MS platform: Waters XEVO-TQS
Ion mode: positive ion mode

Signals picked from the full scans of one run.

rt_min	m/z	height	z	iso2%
5.22	553.841	4.6e6	-	-
5.22	294.985	4.4e6	-	-
5.22	182.478	3.1e6	-	-
5.22	101.021	3.1e6	-	-
5.25	596.927	2.1e7	-	-
5.25	235.883	1.8e7	-	-
5.25	235.819	1.5e7	-	-
5.25	597.567	1.5e7	-	-
5.25	236.011	1.4e7	-	-
5.25	235.755	1.4e7	-	-
5.25	235.947	1.4e7	-	-
5.25	236.267	1.3e7	-	-
5.25	236.203	1.3e7	-	-
5.25	236.075	1.3e7	-	-
5.25	235.691	1.2e7	-	-
5.25	236.331	1.1e7	-	-
5.25	236.395	9.4e6	-	-
5.25	235.627	9.3e6	-	-
5.25	236.523	5.2e6	-	-
5.25	181.646	4.6e6	-	-
5.25	234.218	4.3e6	-	-
5.25	214.240	4.1e6	-	-
5.25	195.029	3.2e6	-	-
5.25	113.765	3.1e6	-	-
5.25	239.149	3.0e6	-	-
5.28	114.277	4.0e6	-	-
5.28	239.341	2.7e6	-	-
5.32	146.361	4.7e6	-	-
5.32	128.622	4.3e6	-	-
5.32	180.301	4.2e6	-	-
5.32	227.495	4.0e6	-	-
5.32	216.801	3.6e6	-	-
5.32	180.237	3.3e6	-	-
5.35	684.251	4.7e7	-	-
5.35	684.443	4.4e7	-	-
5.35	684.187	4.3e7	-	-
5.35	684.059	4.2e7	-	-
5.35	684.379	4.1e7	-	-
5.35	684.315	4.0e7	-	-
5.35	684.123	3.9e7	-	-
5.35	683.995	3.6e7	-	-
5.35	684.699	2.4e7	-	-
5.35	128.814	4.2e6	-	-
5.35	145.977	4.0e6	-	-
5.35	55.679	3.5e6	-	-
5.35	117.992	3.4e6	-	-
5.39	728.168	4.7e7	-	-
5.39	177.931	9.8e6	-	-
5.39	74.315	5.8e6	-	-
5.39	194.389	5.6e6	-	-
5.39	252.980	5.0e6	-	-
5.39	194.453	4.3e6	-	-
5.39	117.864	3.9e6	-	-
5.39	194.837	3.8e6	-	-
5.39	145.785	3.4e6	-	-
5.42	177.996	1.1e7	-	-
5.42	222.180	6.0e6	-	-
5.42	178.508	4.0e6	-	-
5.42	217.249	3.9e6	-	-
5.42	252.788	3.2e6	-	-
5.45	293.384	1.2e7	-	-
5.45	293.064	1.1e7	-	-
5.45	293.256	1.0e7	-	-
5.45	292.872	9.7e6	-	-
5.45	292.744	8.8e6	-	-
5.45	158.272	8.3e6	-	-
5.45	158.016	7.0e6	-	-
5.45	292.680	6.8e6	-	-
5.45	69.128	5.2e6	-	-
5.45	235.371	4.4e6	-	-
5.45	253.044	3.6e6	-	-
5.49	293.192	1.6e7	-	-
5.49	293.128	1.6e7	-	-
5.49	148.923	1.5e7	-	-
5.49	149.243	1.5e7	-	-
5.49	148.859	1.5e7	-	-
5.49	149.051	1.5e7	-	-
5.49	148.987	1.5e7	-	-
5.49	148.794	1.4e7	-	-
5.49	148.538	1.4e7	-	-
5.49	148.666	1.4e7	-	-
5.49	292.936	1.3e7	-	-
5.49	149.179	1.2e7	-	-
5.49	148.602	1.2e7	-	-
5.49	149.115	1.2e7	-	-
5.49	148.730	1.2e7	-	-
5.49	292.808	1.2e7	-	-
5.49	293.000	1.2e7	-	-
5.49	149.307	1.1e7	-	-
5.49	293.320	1.1e7	-	-
5.49	293.448	8.4e6	-	-
5.49	222.244	6.0e6	-	-
5.49	293.512	5.7e6	-	-
5.49	297.098	3.6e6	-	-
5.52	193.620	4.5e6	-	-
5.52	193.748	4.5e6	-	-
5.56	272.318	1.1e7	-	-
5.56	178.252	1.1e7	-	-
5.56	177.675	9.5e6	-	-
5.56	280.065	6.3e6	-	-
